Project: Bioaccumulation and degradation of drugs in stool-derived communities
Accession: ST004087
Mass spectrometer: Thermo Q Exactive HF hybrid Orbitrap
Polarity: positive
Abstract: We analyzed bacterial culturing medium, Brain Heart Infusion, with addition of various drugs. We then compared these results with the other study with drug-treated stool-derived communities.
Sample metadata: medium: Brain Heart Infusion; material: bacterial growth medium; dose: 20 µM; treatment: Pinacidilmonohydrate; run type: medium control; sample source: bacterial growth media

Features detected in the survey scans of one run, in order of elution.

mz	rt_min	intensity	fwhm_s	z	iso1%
529.139	0.41	5.8e5	2	-	-
570.165	0.41	5.0e5	2	-	-
401.240	0.41	4.9e5	2	-	-
290.186	0.41	3.8e5	2	-	-
73.065	0.42	3.3e6	1	-	-
228.196	0.42	1.6e6	1	-	-
146.060	0.42	1.4e6	1	-	-
311.185	0.42	1.3e6	1	-	-
164.107	0.42	1.1e6	3	-	-
236.128	0.42	1.1e6	2	-	-
198.113	0.42	9.2e5	1	-	-
240.123	0.42	7.7e5	3	-	-
186.149	0.42	6.3e5	3	-	-
162.091	0.42	5.2e5	2	-	-
222.113	0.42	5.0e5	2	-	-
200.164	0.42	4.5e5	4	-	-
181.993	0.42	4.2e5	8	-	-
106.050	0.42	3.9e5	10	-	-
124.087	0.42	3.6e6	7	-	-
181.134	0.42	3.5e6	2	-	-
207.186	0.42	3.3e6	1	-	-
430.201	0.42	3.1e6	2	-	-
138.091	0.42	3.0e6	1	-	-
138.055	0.42	2.1e6	2	-	-
179.118	0.42	2.1e6	2	-	-
170.118	0.42	1.9e6	2	-	-
154.086	0.42	1.9e6	2	-	-
218.118	0.42	1.8e6	1	-	-
368.127	0.42	1.7e6	1	-	-
184.133	0.42	1.7e6	2	-	-
356.254	0.42	1.7e6	1	-	-
342.181	0.42	1.6e6	1	-	-
168.102	0.42	1.5e6	3	-	-
102.092	0.42	1.4e6	2	-	-
422.348	0.42	1.4e6	1	-	-
195.149	0.42	1.4e6	2	-	-
227.154	0.42	1.4e6	1	-	-
182.118	0.42	1.4e6	3	-	-
267.170	0.42	1.3e6	2	-	-
130.159	0.42	1.3e6	3	-	-
242.284	0.42	1.2e6	1	-	-
194.118	0.42	1.2e6	2	-	-
196.133	0.42	1.2e6	2	-	-
166.123	0.42	1.2e6	2	-	-
140.071	0.42	1.2e6	2	-	-
241.097	0.42	1.1e6	1	-	-
209.129	0.42	1.1e6	9	-	-
231.095	0.42	1.1e6	3	-	-
215.118	0.42	1.1e6	2	-	-
317.207	0.42	1.1e6	1	-	-
350.100	0.42	1.1e6	1	-	-
219.113	0.42	1.0e6	2	-	-
253.155	0.42	1.0e6	3	-	-
311.069	0.42	1.0e6	1	-	-
418.233	0.42	1.0e6	1	-	-
242.139	0.42	1.0e6	1	-	-
340.166	0.42	9.9e5	1	-	-
354.239	0.42	9.8e5	2	-	-
343.223	0.42	9.5e5	1	-	-
117.091	0.42	9.4e5	1	-	-
208.097	0.42	9.0e5	2	-	-
191.118	0.42	8.6e5	3	-	-
223.144	0.42	8.4e5	2	-	-
251.185	0.42	8.3e5	2	-	-
148.076	0.42	7.9e5	1	-	-
193.097	0.42	7.2e5	2	-	-
201.102	0.42	7.2e5	1	-	-
89.060	0.42	7.1e5	4	-	-
221.129	0.42	6.9e5	1	-	-
177.102	0.42	6.8e5	4	-	-
148.060	0.42	6.8e5	6	-	-
224.128	0.42	6.2e5	5	-	-
271.202	0.42	6.1e5	1	-	-
97.065	0.42	5.9e5	2	-	-
116.107	0.42	5.6e5	3	-	-
139.999	0.42	5.6e5	9	-	-
246.113	0.42	5.6e5	3	-	-
99.012	0.42	5.4e5	3	-	-
208.133	0.42	5.2e5	1	-	-
169.097	0.42	5.2e5	1	-	-
172.133	0.42	5.2e5	2	-	-
220.097	0.42	4.1e5	5	-	-
251.139	0.42	3.6e5	9	-	-
226.107	0.42	3.6e5	2	-	-
183.033	0.42	3.5e5	4	-	-
101.060	0.42	3.3e5	4	-	-
128.107	0.42	3.3e5	10	-	-
88.112	0.43	3.7e6	4	-	-
227.175	0.43	3.6e6	2	-	-
231.112	0.43	3.5e6	2	-	-
89.507	0.43	3.2e6	2	-	-
213.160	0.43	3.0e6	1	-	-
111.020	0.43	2.9e6	2	-	-
116.144	0.43	2.9e6	2	-	-
210.113	0.43	2.8e6	2	1	12
110.522	0.43	2.8e6	2	-	-
326.920	0.43	2.3e6	2	-	-
207.113	0.43	2.3e6	2	-	-
224.012	0.43	2.3e6	7	-	-
393.122	0.43	2.0e6	2	-	-
